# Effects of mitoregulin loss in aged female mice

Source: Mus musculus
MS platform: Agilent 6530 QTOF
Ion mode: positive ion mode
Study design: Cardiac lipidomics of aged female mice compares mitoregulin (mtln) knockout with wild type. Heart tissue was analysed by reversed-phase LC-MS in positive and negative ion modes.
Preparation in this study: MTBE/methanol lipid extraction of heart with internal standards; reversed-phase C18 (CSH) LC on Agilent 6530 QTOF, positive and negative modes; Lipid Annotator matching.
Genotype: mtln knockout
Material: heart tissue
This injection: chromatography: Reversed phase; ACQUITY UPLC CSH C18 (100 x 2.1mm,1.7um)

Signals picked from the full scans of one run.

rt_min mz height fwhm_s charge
4.97 473.317 2.8e3 5 1
4.97 526.370 2.4e3 16 2
4.97 580.433 2.3e3 7 1
4.97 1087.650 2.2e3 4 1
4.97 504.835 1.6e3 12 -
4.98 261.133 4.5e3 22 -
4.98 612.484 4.3e3 6 1
4.98 417.296 2.3e3 5 -
4.98 263.180 2.2e3 5 -
4.99 423.325 2.0e3 3 -
5.01 678.426 3.1e3 7 3
5.01 307.336 2.4e3 8 -
5.01 398.328 2.0e3 4 -
5.01 575.902 1.7e3 5 -
5.01 430.423 1.7e3 4 -
5.02 606.442 1.9e3 8 -
5.03 503.323 1.8e3 22 -
5.04 390.335 7.8e3 5 -
5.04 368.353 5.8e3 6 1
5.04 822.563 5.2e3 22 -
5.04 717.690 3.9e3 4 1
5.04 757.679 3.3e3 5 1
5.04 374.360 2.5e3 5 -
5.04 406.310 1.8e3 6 -
5.05 467.244 7.0e3 6 1
5.05 489.313 5.3e3 4 -
5.05 506.341 5.1e3 5 1
5.05 419.317 4.1e3 9 -
5.05 445.265 1.8e3 4 -
5.06 427.255 9.0e3 5 1
5.06 590.433 8.7e3 4 1
5.06 576.418 8.0e3 4 1
5.06 385.370 2.0e3 3 -
5.06 462.294 1.8e3 6 -
5.06 367.357 1.7e3 4 -
5.06 511.295 1.6e3 4 -
5.08 502.318 4.3e3 19 -
5.08 702.213 3.4e3 5 1
5.08 562.410 2.0e3 5 -
5.09 884.545 5.8e3 9 1
5.09 642.438 5.4e3 5 1
5.09 546.407 3.5e3 9 1
5.10 712.512 3.1e3 5 1
5.11 623.646 4.7e3 3 -
5.11 422.399 3.0e3 8 1
5.11 444.382 2.6e3 6 -
5.11 694.465 2.0e3 4 1
5.11 240.151 1.7e3 62 -
5.14 494.494 2.5e3 5 1
5.14 687.673 2.1e3 5 -
5.15 437.193 5.6e3 14 -
5.17 321.316 7.2e3 6 1
5.17 716.691 4.3e3 5 1
5.18 319.336 1.1e4 5 1
5.18 343.349 5.1e3 6 -
5.18 1019.017 4.8e3 7 1
5.18 680.684 4.7e3 6 -
5.18 693.386 4.6e3 4 -
5.18 140.068 4.4e3 5 -
5.18 376.299 3.3e3 7 1
5.18 438.197 1.9e3 12 -
5.20 767.611 4.4e3 5 1
5.20 1006.663 3.1e3 4 1
5.20 302.304 2.5e3 6 -
5.21 566.441 9.2e3 5 1
5.21 860.544 2.8e3 6 1
5.22 419.322 1.4e4 9 1
5.22 809.550 1.7e3 23 1
5.22 484.327 1.7e3 9 -
5.24 385.330 6.8e3 6 1
5.24 520.436 2.1e3 23 1
5.25 425.446 3.5e3 11 -
5.25 506.420 3.1e3 18 -
5.27 408.310 2.1e3 21 -
5.27 606.473 1.8e3 4 1
5.28 436.414 5.9e3 5 -
5.28 736.448 2.4e3 5 1
5.28 666.368 2.0e3 5 1
5.28 750.468 1.9e3 4 1
5.29 458.395 3.7e3 5 -
5.29 575.902 2.6e3 6 1
5.29 437.425 1.9e3 9 -
5.29 225.132 1.8e3 60 -
5.30 656.481 3.1e3 4 1
5.30 678.451 2.0e3 6 -
5.30 672.437 1.8e3 17 -
5.30 743.584 1.7e3 5 1
5.31 836.544 8.3e3 6 1
5.31 826.540 3.0e3 6 1
5.31 819.518 1.9e3 8 1
5.33 371.254 1.8e3 9 -
5.34 421.364 5.3e3 4 1
5.34 441.299 5.0e3 16 1
5.34 321.351 1.7e3 4 -
5.35 694.468 1.9e4 5 1
5.35 764.548 8.7e3 5 1
5.35 778.564 3.4e3 5 1
5.35 407.315 2.5e3 11 -
5.36 431.311 2.5e3 6 -
5.37 481.875 6.0e3 6 2
5.37 413.267 2.7e3 26 -
5.37 795.645 2.1e3 5 1
5.37 698.485 2.1e3 5 -
5.37 211.194 2.0e3 6 -
5.40 934.641 1.3e4 5 1
5.40 939.597 7.1e3 5 1
5.40 398.329 1.6e3 6 -
5.41 955.571 7.3e3 4 1
5.43 575.907 3.4e3 7 1
5.44 217.104 4.8e3 52 -
5.44 685.918 2.5e3 6 2
5.48 436.415 5.3e3 5 1
5.48 458.396 4.2e3 5 -
5.48 547.520 2.9e3 5 1
5.48 587.512 2.1e3 6 1
5.49 433.364 1.0e4 4 -
5.49 523.520 2.4e3 6 -
5.49 537.535 1.9e3 6 1
5.49 333.350 1.8e3 5 -
5.52 541.263 1.3e4 6 1
5.52 331.160 3.9e3 34 -
5.52 536.310 3.5e3 6 -
5.52 526.391 3.0e3 6 -
5.52 557.237 2.8e3 4 1
5.52 519.282 2.0e3 6 -
5.53 670.468 1.7e4 4 1
5.53 1006.766 1.3e4 5 1
5.53 740.545 9.0e3 4 1
5.53 354.301 6.0e3 5 2
5.53 104.134 4.5e3 167 -
5.53 336.262 4.4e3 5 3
5.53 525.901 4.0e3 6 -
5.53 707.594 3.8e3 5 1
5.53 754.561 3.5e3 5 1
5.53 675.423 1.9e3 4 1
5.54 771.521 2.4e3 5 1
5.55 788.543 6.4e3 6 1
5.55 554.442 4.5e3 5 1
5.55 771.515 2.7e3 6 1
5.55 242.284 2.2e3 270 1
5.55 399.346 2.0e3 7 -
5.55 793.498 1.7e3 5 1
5.56 317.145 7.4e3 34 -
5.56 354.368 2.2e3 4 -
5.57 352.357 4.9e3 5 1
5.57 494.495 2.2e3 5 1
5.59 350.342 5.9e3 5 1
5.60 852.556 1.2e4 6 1
5.61 186.058 1.1e4 55 -
5.61 448.338 4.0e3 6 2
5.61 895.660 2.7e3 6 1
5.61 829.578 2.2e3 4 1
5.62 822.483 2.0e4 5 1
5.62 696.483 1.3e4 5 1
5.62 766.562 6.8e3 4 1
5.62 261.131 4.2e3 47 -
5.62 780.575 3.0e3 4 1
5.62 851.596 2.1e3 6 -
5.63 303.129 4.4e3 34 -
5.66 867.630 1.3e4 5 1
5.66 434.321 8.3e3 5 2
5.66 211.193 2.2e3 44 -
5.66 196.127 1.8e3 45 -
5.67 239.223 3.1e3 37 -
5.67 124.087 1.9e3 85 -
5.67 187.060 1.7e3 41 -
5.68 227.205 1.9e3 45 -
5.69 131.162 4.2e3 61 -
5.69 225.209 4.0e3 42 -
5.70 795.645 5.9e3 5 1
5.70 398.328 4.2e3 6 2
5.72 496.472 6.0e3 5 1
5.72 850.557 5.8e3 6 1
5.72 497.474 1.8e3 7 -
5.73 776.234 2.7e3 6 1
5.75 1006.766 1.6e4 6 1
5.75 336.263 3.6e3 6 -
5.76 778.539 3.2e3 9 1
5.76 608.463 2.9e3 7 1
5.76 336.593 2.5e3 7 3
5.78 712.504 2.7e3 7 1
5.79 958.596 8.6e3 8 1
5.79 413.305 7.7e3 5 -
5.79 972.611 4.2e3 9 1
5.79 822.561 3.6e3 6 -
5.79 540.400 2.5e3 16 -
5.79 413.813 1.7e3 4 -
5.80 888.518 1.9e4 8 1
5.80 675.424 4.0e3 6 1
5.80 691.398 2.4e3 6 1
5.81 726.530 9.4e3 6 1
5.81 653.441 5.1e3 6 1
5.81 838.559 4.4e3 7 1
5.81 540.407 2.4e3 18 -
5.83 469.330 3.1e3 24 1
5.85 378.372 2.5e3 5 1
5.85 656.509 2.2e3 5 1
5.86 893.474 1.9e3 9 1
5.87 526.378 1.9e3 6 -
5.87 525.900 1.7e3 6 -
5.88 675.543 8.2e3 6 1
5.88 413.273 2.1e3 4 -
5.89 118.086 2.3e4 59 -
5.89 786.508 1.7e4 6 1
5.89 900.552 1.2e4 5 1
5.89 894.596 3.5e3 6 1
5.89 788.543 3.3e3 19 -
5.89 808.504 2.4e3 4 -
5.89 717.422 2.3e3 3 1
5.89 679.457 2.0e3 4 -
5.89 796.556 1.8e3 6 -
5.89 916.547 1.7e3 11 1
5.89 809.545 1.7e3 18 2
5.91 422.399 2.4e4 6 1
5.91 752.549 9.5e3 6 1
5.91 724.515 4.6e3 5 1
5.91 827.536 3.9e3 5 -
5.91 701.439 3.7e3 6 1
5.91 738.523 1.8e3 6 1
5.92 850.581 5.3e3 11 1
5.93 623.466 2.7e3 6 2
5.95 800.521 7.8e3 6 1
5.97 449.393 1.3e4 3 -
5.98 447.349 3.4e3 26 -
5.99 705.724 1.4e4 4 1
5.99 679.707 6.4e3 4 1
5.99 990.667 2.1e3 5 1
6.00 731.741 1.0e4 4 1
6.00 450.381 3.4e3 4 -
6.00 430.375 1.7e3 6 -
6.01 427.378 1.4e4 6 1
6.01 444.405 7.1e3 6 1
6.01 514.485 7.0e3 6 1
6.01 528.499 3.4e3 5 1
6.01 413.267 2.3e3 15 -
6.01 388.354 2.0e3 6 -
6.02 812.553 4.6e3 14 -
6.02 356.352 1.9e3 55 -
6.04 724.545 1.8e3 9 -
6.05 802.537 7.5e3 9 1
6.05 723.552 3.7e3 10 -
6.05 679.452 2.3e3 4 -
6.05 486.429 2.0e3 6 -
6.06 1372.004 2.7e3 5 1
6.06 464.445 2.4e3 6 -
6.06 795.521 1.7e3 8 -
6.07 814.572 7.4e3 8 1
6.07 790.558 6.2e3 6 -
6.07 836.532 5.8e3 6 1
6.07 774.539 1.8e3 8 -
6.08 876.552 2.3e4 5 1
6.08 894.526 4.4e3 9 -
6.08 892.532 2.3e3 6 1
6.08 767.549 2.2e3 6 -
6.08 852.048 1.7e3 5 -
6.08 944.537 1.7e3 6 1
6.10 842.513 5.9e3 7 1
6.10 810.561 3.7e3 10 1
6.10 808.560 2.9e3 4 -
6.10 911.514 2.9e3 9 -
6.11 816.556 9.4e3 6 1
6.11 976.431 3.4e3 7 1
6.11 827.040 2.6e3 6 1
6.11 589.925 2.1e3 6 2
6.11 809.551 1.8e3 9 -
6.12 645.477 1.7e4 6 2
6.12 430.655 6.9e3 6 3
6.12 1289.942 3.9e3 6 1
6.12 704.523 3.9e3 11 -
6.12 895.534 2.6e3 9 -
6.14 864.589 2.3e4 7 1
6.14 886.569 4.4e3 6 1
6.14 903.568 4.0e3 6 -
6.14 736.492 3.8e3 7 1
6.14 795.639 2.8e3 5 -
6.15 776.527 2.7e3 4 1
6.18 754.538 2.1e4 6 1
6.18 937.526 5.0e3 3 1
6.18 1002.445 4.3e3 3 -
6.18 495.889 3.6e3 4 2
6.18 839.548 2.9e3 4 2
6.18 872.576 2.7e3 7 1
6.18 912.517 1.9e3 9 -
6.19 868.526 1.9e4 12 1
6.19 920.537 8.7e3 4 -
6.19 850.591 5.2e3 7 1
6.19 910.509 3.4e3 4 -
6.19 845.067 3.4e3 11 -
6.19 904.565 2.5e3 5 1
6.19 950.546 2.3e3 6 -
6.20 853.054 1.4e4 11 -
6.20 1259.847 4.9e3 9 2
6.20 846.596 2.4e3 8 1
6.20 1301.820 2.1e3 9 2
6.21 1267.333 9.2e3 8 2
6.21 1248.855 4.2e3 8 2
6.21 738.521 2.5e3 14 -
6.21 1664.634 1.9e3 6 -
6.23 1682.110 2.1e4 7 1
6.23 841.563 8.9e3 9 2
6.23 1682.614 7.6e3 6 1
6.23 1256.340 7.5e3 7 2
6.23 770.514 7.5e3 6 1
6.23 575.907 4.2e3 7 2
6.23 771.514 3.8e3 6 -
6.23 931.686 3.5e3 7 1
6.23 1688.089 3.0e3 5 1
6.23 542.478 2.6e3 4 -
6.23 1687.098 2.2e3 9 2
6.23 917.675 2.1e3 7 1
6.23 1150.805 2.0e3 5 -
6.24 1671.622 1.3e4 6 2
6.25 902.574 1.2e4 6 1
6.25 1592.066 1.1e4 5 1
6.26 812.527 2.1e4 6 1
6.26 1610.116 5.4e3 6 1
6.26 1560.096 3.6e3 5 1
6.26 1642.084 2.7e3 4 1
6.26 1663.619 2.5e3 6 -
6.26 885.549 2.2e3 6 1
6.26 738.643 1.9e3 7 -
6.27 1634.110 7.1e3 9 1
6.27 1259.345 3.7e3 9 -
6.27 1614.061 2.3e3 5 1
6.27 1649.078 1.7e3 7 -
6.28 784.496 3.3e3 6 1
6.28 1511.032 2.1e3 4 1
6.28 950.526 1.8e3 8 -
6.30 698.499 1.0e4 5 1
6.30 784.507 3.0e3 5 -
6.30 845.566 2.4e3 11 -
6.30 464.444 1.8e3 4 -
6.30 738.527 1.7e3 8 1
6.31 921.543 5.3e3 7 1
6.31 752.523 2.8e3 6 1
6.31 1674.033 2.8e3 4 -
6.31 769.573 2.5e3 5 -
6.31 722.585 1.7e3 6 -
6.32 826.539 8.4e3 6 1
6.32 1671.019 6.0e3 4 -
6.32 937.527 5.5e3 6 1
6.32 838.553 3.6e3 6 1
6.32 711.541 3.2e3 6 1
6.32 1622.104 3.1e3 5 1
6.32 910.511 3.1e3 6 1
6.32 221.111 2.0e3 28 -
6.33 870.517 1.1e4 6 1
6.33 707.383 6.4e3 6 1
6.33 1002.446 4.2e3 6 1
6.34 914.542 9.0e3 6 1
6.34 940.577 8.1e3 6 1
6.34 863.456 3.7e3 4 1
6.34 834.054 3.6e3 4 -
6.34 886.516 3.6e3 4 1
6.34 954.591 3.1e3 5 1
6.36 900.520 1.9e3 4 1
6.36 240.152 1.7e3 45 -
6.37 645.477 1.9e4 6 2
6.37 1106.781 9.3e3 6 1
6.37 430.653 5.9e3 6 3
6.37 1289.941 3.6e3 6 1
6.37 786.541 3.1e3 4 1
6.37 417.331 2.6e3 6 1
6.37 899.520 1.8e3 4 -
6.38 778.537 1.7e4 6 1
6.38 539.917 2.6e3 4 -
6.38 417.329 2.3e3 7 1
6.38 776.556 2.1e3 14 1
6.39 878.571 9.2e3 11 1
6.39 906.599 4.5e3 6 1
6.39 848.578 2.7e3 8 1
6.39 502.319 2.3e3 24 1
6.40 517.904 2.3e4 6 2
6.40 880.584 1.1e4 6 1
6.40 1034.798 1.0e4 6 1
6.40 882.596 8.0e3 5 -
6.40 394.346 6.3e3 5 1
6.40 817.557 3.0e3 7 -
6.40 345.606 2.7e3 6 3
6.40 1640.070 2.4e3 4 1
6.40 692.524 2.3e3 6 1
6.42 850.251 2.0e3 5 -
6.42 851.251 1.8e3 6 1
6.42 769.557 1.7e3 5 -
6.43 1598.042 9.1e3 5 1
6.43 812.538 8.2e3 7 -
6.43 875.626 5.2e3 6 1
6.43 889.640 4.7e3 6 1
6.43 1544.068 4.1e3 6 1
6.43 1636.121 4.1e3 7 1
6.43 826.494 3.5e3 3 1
6.43 715.573 2.6e3 7 1
6.44 1612.124 1.1e4 5 1
6.44 1568.067 8.5e3 6 1
6.44 1586.110 6.9e3 6 1
6.44 1616.067 6.8e3 6 1
6.44 1562.110 3.5e3 10 1
6.44 1608.074 3.0e3 7 1
6.44 1644.092 2.9e3 6 1
6.44 1590.059 2.8e3 5 1
